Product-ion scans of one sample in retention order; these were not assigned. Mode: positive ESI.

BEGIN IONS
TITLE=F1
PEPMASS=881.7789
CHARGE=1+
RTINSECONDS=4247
551.653 47
571.657 41
572.686 48
573.613 112
574.606 208
575.660 78
576.614 58
577.606 76
578.623 65
579.682 55
595.594 64
596.575 160
597.597 451
598.585 930
599.586 645
600.608 618
601.613 289
602.648 88
603.633 54
623.615 386
624.606 999
625.604 641
626.613 268
627.598 142
652.628 71
653.603 61
821.785 70
822.753 574
823.770 38
863.964 86
END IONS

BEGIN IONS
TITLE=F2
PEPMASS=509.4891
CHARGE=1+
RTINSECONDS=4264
99.084 28
111.126 20
113.128 30
123.083 31
127.135 31
140.986 56
155.102 45
169.181 42
183.124 25
211.169 50
225.224 88
253.277 36
263.230 59
269.247 51
281.277 150
391.395 23
449.346 75
451.022 904
452.016 128
453.311 26
454.652 60
467.248 22
473.488 46
491.123 999
492.272 174
END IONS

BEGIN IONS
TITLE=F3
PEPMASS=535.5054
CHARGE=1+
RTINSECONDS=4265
121.000 110
123.051 191
127.105 115
135.043 149
137.056 97
141.061 108
149.101 135
155.163 154
163.068 83
169.084 117
177.132 86
211.163 82
219.165 175
225.181 178
237.184 168
251.174 88
255.252 114
263.251 149
279.310 174
281.214 515
282.331 120
283.313 120
289.261 200
295.231 203
299.348 148
307.297 442
313.212 137
443.544 78
459.447 121
461.497 302
475.291 216
477.284 232
481.548 999
499.487 152
517.453 965
518.384 238
END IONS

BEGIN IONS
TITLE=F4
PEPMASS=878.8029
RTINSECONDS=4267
550.610 21
551.690 21
577.776 358
578.697 999
579.577 887
580.238 28
603.689 123
604.673 421
605.620 430
860.848 40
861.850 233
END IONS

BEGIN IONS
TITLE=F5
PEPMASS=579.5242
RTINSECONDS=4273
121.060 47
123.087 95
124.067 38
125.096 41
135.057 135
136.076 54
137.083 111
138.075 37
139.086 31
149.113 111
150.090 47
151.084 100
152.059 37
163.118 52
165.202 84
166.121 47
221.208 66
222.212 53
237.214 32
239.222 530
240.197 373
241.184 30
247.226 232
248.235 217
249.205 37
265.249 971
266.237 999
267.231 134
313.284 153
314.286 165
321.302 147
322.287 209
323.351 35
504.544 183
505.536 36
522.564 37
END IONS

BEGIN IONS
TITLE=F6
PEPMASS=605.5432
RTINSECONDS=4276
135.107 102
136.073 37
137.080 41
149.117 89
150.127 25
151.115 61
152.131 20
163.153 54
164.150 21
165.171 56
177.156 30
191.195 23
247.286 230
248.299 176
249.298 31
265.303 999
266.278 742
267.262 149
293.332 53
321.353 199
322.350 184
323.360 48
324.386 21
339.360 126
340.380 159
341.396 53
512.677 25
529.720 25
530.648 212
531.640 68
548.649 52
END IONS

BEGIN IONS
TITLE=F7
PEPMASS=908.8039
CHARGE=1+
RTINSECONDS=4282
563.706 183
597.677 37
599.698 36
603.669 90
604.717 46
609.705 21
623.696 60
624.930 43
625.728 999
626.669 462
627.665 68
651.687 76
652.711 23
653.727 23
891.972 93
END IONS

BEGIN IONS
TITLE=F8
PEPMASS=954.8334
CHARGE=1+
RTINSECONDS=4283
313.249 43
314.310 28
339.288 23
579.633 23
580.596 40
581.578 27
603.611 58
605.635 136
606.611 399
607.616 243
626.589 51
627.574 87
629.600 38
631.671 149
632.649 144
633.637 129
634.635 32
635.669 29
651.609 72
652.626 199
653.605 242
654.631 194
655.622 298
680.627 26
681.647 45
919.859 68
936.229 51
936.918 317
937.856 999
END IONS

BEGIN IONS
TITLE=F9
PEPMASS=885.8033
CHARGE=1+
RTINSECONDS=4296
289.243 29
313.246 23
536.601 26
537.638 280
538.611 441
563.648 20
564.642 39
579.626 58
601.590 126
603.628 53
611.644 100
612.639 231
625.565 33
626.591 87
627.622 30
628.661 49
629.642 89
868.111 226
868.883 999
END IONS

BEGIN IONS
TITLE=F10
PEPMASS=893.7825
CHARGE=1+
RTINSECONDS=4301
295.236 34
313.232 175
369.311 48
371.302 26
563.604 999
565.599 23
577.563 48
578.603 69
579.596 105
580.612 61
589.622 20
590.620 46
591.619 101
592.611 207
593.619 264
594.611 169
604.592 40
605.630 90
606.633 86
607.628 63
608.610 50
611.587 456
618.628 41
619.598 84
620.634 56
625.602 26
637.625 95
651.589 242
653.616 159
875.827 124
876.836 95
END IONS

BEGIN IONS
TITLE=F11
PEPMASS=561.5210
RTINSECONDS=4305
121.049 147
123.046 129
125.165 55
135.061 184
137.039 139
149.073 160
151.076 74
163.094 143
165.109 67
177.116 128
179.154 70
181.108 29
191.135 121
193.160 60
195.122 57
205.238 121
207.195 59
209.261 27
219.269 114
237.243 71
251.282 27
261.290 60
263.252 64
295.354 122
305.317 43
307.340 999
311.325 26
333.412 23
487.523 28
501.514 30
503.363 72
519.617 31
525.662 24
542.637 50
543.604 467
544.519 54
END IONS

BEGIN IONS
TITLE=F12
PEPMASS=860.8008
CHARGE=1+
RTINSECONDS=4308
125.000 22
184.073 999
185.077 198
186.078 60
267.268 35
END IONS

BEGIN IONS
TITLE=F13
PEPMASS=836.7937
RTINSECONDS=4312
184.079 33
353.347 22
423.390 33
523.569 41
535.548 92
536.588 83
537.581 577
538.658 122
539.695 99
549.569 241
550.533 28
551.556 360
561.619 47
562.632 160
563.586 999
564.817 169
565.655 452
575.850 22
576.718 32
577.603 296
579.647 52
590.730 41
591.721 179
651.649 36
776.743 29
777.730 60
778.752 31
801.923 20
818.875 190
819.861 229
END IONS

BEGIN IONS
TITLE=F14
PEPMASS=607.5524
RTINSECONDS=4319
135.082 116
136.091 53
137.108 103
149.094 96
151.133 102
152.140 42
153.120 47
163.122 71
165.146 86
179.176 36
239.239 86
240.282 50
247.286 242
248.295 234
249.296 114
265.330 999
266.314 940
267.311 535
268.306 342
275.339 43
293.335 187
294.347 218
321.348 176
322.356 208
323.339 57
324.396 43
341.383 129
342.400 172
349.386 39
350.421 77
532.694 264
533.673 55
550.714 82
551.547 68
588.751 47
590.807 131
END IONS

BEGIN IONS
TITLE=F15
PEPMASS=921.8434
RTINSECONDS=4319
311.275 103
312.231 149
577.575 999
578.563 123
579.573 657
583.621 180
591.675 166
592.686 400
593.685 571
601.558 112
605.585 568
606.707 109
607.698 109
620.811 211
621.649 234
622.700 212
632.708 115
633.720 243
636.657 119
637.605 430
639.669 305
648.706 118
651.657 188
653.694 108
665.596 247
685.620 126
809.846 186
861.734 527
862.571 115
863.526 385
865.856 873
879.990 109
885.897 108
903.171 218
903.924 910
904.801 296
END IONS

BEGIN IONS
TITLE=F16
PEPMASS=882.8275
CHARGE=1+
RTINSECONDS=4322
95.085 101
140.966 55
177.789 62
184.073 999
192.226 57
232.188 68
313.252 137
382.918 59
392.748 66
402.282 64
471.088 68
478.906 65
577.518 241
578.517 92
579.529 376
580.527 278
581.537 295
582.544 180
583.543 90
599.496 180
605.556 76
608.557 224
609.568 105
627.526 108
839.962 73
END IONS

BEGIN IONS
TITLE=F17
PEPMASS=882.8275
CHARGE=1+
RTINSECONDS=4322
551.628 60
552.602 71
553.596 30
554.567 30
571.586 24
573.517 53
577.621 130
578.624 116
579.611 435
580.609 478
581.606 477
582.622 317
583.619 202
599.552 999
600.513 20
601.576 700
605.604 92
606.693 70
607.640 240
608.615 329
609.614 223
626.629 22
627.592 829
629.590 30
865.852 96
END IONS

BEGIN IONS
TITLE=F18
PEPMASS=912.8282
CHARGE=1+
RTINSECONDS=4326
132.014 213
153.132 236
159.907 185
184.073 390
322.074 219
436.322 270
501.941 236
539.613 196
549.560 215
604.120 215
605.553 353
606.549 236
607.558 676
608.567 349
626.517 284
627.524 486
628.526 443
629.539 999
630.536 373
END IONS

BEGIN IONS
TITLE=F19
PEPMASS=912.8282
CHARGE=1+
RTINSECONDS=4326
311.368 22
563.642 416
565.689 168
566.660 472
567.666 392
601.630 21
610.657 24
611.660 34
613.683 151
625.656 41
626.656 113
627.646 199
628.670 138
629.663 141
630.681 25
638.697 36
639.717 98
653.683 95
654.703 91
655.676 164
894.181 29
895.234 92
895.953 999
END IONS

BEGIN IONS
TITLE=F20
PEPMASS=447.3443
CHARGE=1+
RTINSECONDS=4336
85.070 239
99.041 203
141.048 819
148.931 94
287.110 22
289.117 999
307.190 379
429.404 53
END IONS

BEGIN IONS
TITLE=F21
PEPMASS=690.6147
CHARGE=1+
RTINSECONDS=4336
136.910 135
136.916 128
184.073 999
208.812 154
314.895 182
331.230 179
342.678 148
502.715 183
583.049 184
643.790 172
682.934 176
END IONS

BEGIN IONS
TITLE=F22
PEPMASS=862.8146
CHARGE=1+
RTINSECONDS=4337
104.905 117
109.100 160
111.116 150
184.073 552
242.873 124
248.910 113
327.223 139
356.110 146
416.473 130
563.501 999
577.516 536
589.515 515
603.539 213
665.906 123
760.960 142
END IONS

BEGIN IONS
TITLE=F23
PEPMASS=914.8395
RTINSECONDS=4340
565.689 125
566.688 345
567.675 298
611.658 26
612.664 69
613.665 89
627.644 31
629.681 21
640.678 61
641.694 88
654.672 23
655.695 34
657.682 23
896.059 21
897.212 115
897.932 999
898.538 35
END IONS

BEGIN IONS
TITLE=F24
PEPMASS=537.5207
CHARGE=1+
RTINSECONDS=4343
99.129 128
111.139 22
113.132 89
123.090 65
125.162 41
127.111 236
137.063 72
141.136 234
151.165 55
155.123 285
165.162 41
169.070 212
183.235 129
193.218 29
211.216 39
221.242 32
225.190 351
239.219 208
253.228 28
263.286 363
269.101 32
281.205 999
282.191 23
297.291 578
504.213 37
519.575 54
520.236 40
520.953 23
END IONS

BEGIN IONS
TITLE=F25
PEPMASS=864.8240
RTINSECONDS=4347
536.578 24
537.593 34
538.701 27
551.584 36
563.663 351
564.649 686
565.612 993
566.509 38
567.769 26
577.562 235
578.630 91
579.664 176
589.677 211
590.643 600
591.705 999
592.693 74
593.641 116
604.636 40
605.673 91
619.724 26
847.080 196
847.955 836
END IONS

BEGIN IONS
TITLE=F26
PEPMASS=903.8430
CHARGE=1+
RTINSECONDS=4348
576.674 45
578.667 24
580.647 25
601.637 47
602.600 65
603.639 496
604.631 999
605.570 38
606.721 39
630.693 58
631.733 20
868.975 23
885.080 27
885.928 67
886.890 293
END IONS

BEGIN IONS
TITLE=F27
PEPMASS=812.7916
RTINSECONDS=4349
184.113 30
474.577 26
487.201 36
489.483 26
510.689 35
511.658 50
523.567 26
524.673 51
525.596 43
537.618 279
538.658 729
539.640 999
551.587 26
552.675 92
553.640 133
560.674 36
565.842 44
566.705 85
567.707 227
571.451 25
627.744 55
694.670 30
700.734 29
726.038 23
728.788 27
753.107 69
754.445 66
755.185 140
755.884 67
768.466 28
777.007 42
778.059 32
793.967 86
794.874 385
795.841 384
796.846 53
END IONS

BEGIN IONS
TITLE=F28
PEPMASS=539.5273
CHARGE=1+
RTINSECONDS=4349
127.112 31
141.169 29
142.176 23
155.181 36
169.114 25
225.266 32
263.313 23
264.297 54
281.275 95
282.333 154
283.310 63
297.346 44
298.303 68
299.337 29
300.373 917
301.371 999
450.526 56
451.722 34
479.345 31
521.420 84
522.368 54
END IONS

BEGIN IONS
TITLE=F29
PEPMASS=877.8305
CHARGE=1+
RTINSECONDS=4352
575.587 38
576.574 65
577.567 532
578.562 999
579.541 23
580.612 27
589.617 21
603.576 226
604.595 484
606.715 62
859.799 29
860.913 214
END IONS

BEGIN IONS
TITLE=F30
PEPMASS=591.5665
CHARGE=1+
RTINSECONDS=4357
149.002 123
253.232 134
265.268 249
279.312 183
289.350 117
291.337 115
307.366 173
308.359 113
309.311 234
321.313 108
335.296 237
517.517 117
531.550 156
533.424 270
555.659 149
573.549 999
574.556 214
END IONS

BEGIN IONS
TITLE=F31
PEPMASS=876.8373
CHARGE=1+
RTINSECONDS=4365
549.605 29
563.622 36
575.591 72
577.614 999
579.549 28
591.691 41
603.636 501
605.639 63
859.005 24
859.914 175
END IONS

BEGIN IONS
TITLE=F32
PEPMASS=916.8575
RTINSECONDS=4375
563.559 81
565.617 68
566.670 136
567.549 129
575.558 21
589.541 231
591.642 34
593.684 22
594.648 52
595.697 47
603.576 81
605.668 30
614.729 33
615.570 43
617.616 753
629.629 29
630.629 25
631.612 96
632.551 23
633.588 43
642.680 55
643.673 125
645.730 85
657.660 32
658.634 56
659.693 44
856.722 23
858.481 25
881.879 33
898.031 38
899.098 179
899.892 999
END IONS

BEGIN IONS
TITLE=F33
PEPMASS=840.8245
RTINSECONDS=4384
227.067 42
389.481 43
503.206 51
538.685 107
539.597 100
552.563 144
553.716 95
559.580 57
565.733 62
566.611 165
567.657 294
574.886 46
580.792 49
585.588 153
588.439 40
603.149 41
613.727 61
633.767 45
655.667 80
677.880 50
711.489 58
739.952 41
752.910 66
754.215 53
763.813 62
779.572 67
780.744 125
781.721 183
782.917 164
793.848 73
797.016 49
812.984 69
823.007 999
823.955 477
824.879 50
831.650 49
END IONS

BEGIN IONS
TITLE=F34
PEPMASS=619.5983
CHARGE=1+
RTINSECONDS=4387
135.030 158
149.070 133
191.194 124
205.112 140
275.299 124
281.302 134
307.319 161
317.354 151
319.358 171
323.380 116
336.399 183
345.419 470
363.422 999
364.373 119
373.405 232
559.678 126
561.607 144
583.647 130
600.728 128
601.701 887
602.726 176
END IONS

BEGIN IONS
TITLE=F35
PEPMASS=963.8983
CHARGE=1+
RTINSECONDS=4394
550.615 32
551.685 40
552.693 25
576.638 83
577.659 195
578.651 364
579.663 439
580.664 209
603.724 47
604.682 185
605.676 268
606.674 286
607.674 203
608.724 110
632.733 47
633.721 164
634.705 127
635.726 114
636.718 72
659.746 39
660.740 149
661.772 343
662.779 751
663.768 999
664.746 670
665.787 38
687.757 39
688.807 192
689.775 429
690.752 366
691.774 126
692.762 105
707.604 26
945.352 31
946.085 172
947.075 377
END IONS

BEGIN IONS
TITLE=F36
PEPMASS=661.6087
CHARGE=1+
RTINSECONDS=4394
149.070 62
151.039 67
163.156 46
165.110 68
177.172 41
179.195 45
219.197 51
221.249 48
237.153 180
239.165 155
247.219 201
265.231 816
267.296 69
293.264 124
295.285 40
303.279 74
305.323 124
321.314 504
322.315 42
323.326 273
331.327 180
349.356 999
369.440 46
377.385 146
387.398 53
397.431 252
405.416 385
425.429 206
433.492 59
587.614 272
601.469 63
605.519 136
625.578 52
643.043 40
643.681 327
644.664 80
END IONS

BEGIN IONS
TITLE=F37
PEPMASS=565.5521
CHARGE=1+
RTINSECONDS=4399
113.058 68
123.079 53
125.097 64
127.140 74
136.991 63
141.081 66
155.177 138
169.159 150
183.237 109
197.227 68
211.177 57
225.231 100
239.183 225
253.226 249
267.227 69
282.285 125
291.325 147
297.264 220
299.362 89
308.344 92
309.304 732
325.358 92
327.337 118
371.220 93
455.014 58
477.450 82
489.358 67
491.483 61
505.460 243
506.450 58
507.384 111
529.265 114
530.323 73
546.783 137
547.527 999
548.447 534
END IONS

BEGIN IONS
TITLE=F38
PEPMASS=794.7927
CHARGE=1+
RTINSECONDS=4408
297.322 30
311.323 35
325.355 239
339.388 122
353.408 652
367.425 179
381.431 490
395.461 202
409.488 453
423.501 483
437.529 266
451.523 762
465.551 277
479.577 999
493.598 211
507.591 430
521.620 82
523.565 40
535.643 77
549.627 25
776.954 34
777.801 24
END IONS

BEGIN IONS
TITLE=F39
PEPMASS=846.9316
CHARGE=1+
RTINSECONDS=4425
534.597 53
535.601 20
562.628 8
576.645 7
590.660 100
591.663 43
592.665 6
594.655 8
828.928 45
829.930 28
830.932 7
846.935 999
END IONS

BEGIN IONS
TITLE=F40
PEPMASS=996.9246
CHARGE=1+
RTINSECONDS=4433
112.904 299
156.926 319
213.222 291
257.857 292
281.853 298
343.978 297
460.679 385
531.544 338
711.023 305
745.518 999
867.640 330
888.199 357
979.036 573
END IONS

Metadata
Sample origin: Homo sapiens
MS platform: LTQ Orbitrap Velos
Preparation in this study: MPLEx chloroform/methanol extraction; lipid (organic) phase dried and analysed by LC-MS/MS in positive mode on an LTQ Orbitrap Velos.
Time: 7 hours
Method: lipidomics, positive mode
Material: Calu-3 2B4 cells
Treatment: icMERS-CoV infection
Title: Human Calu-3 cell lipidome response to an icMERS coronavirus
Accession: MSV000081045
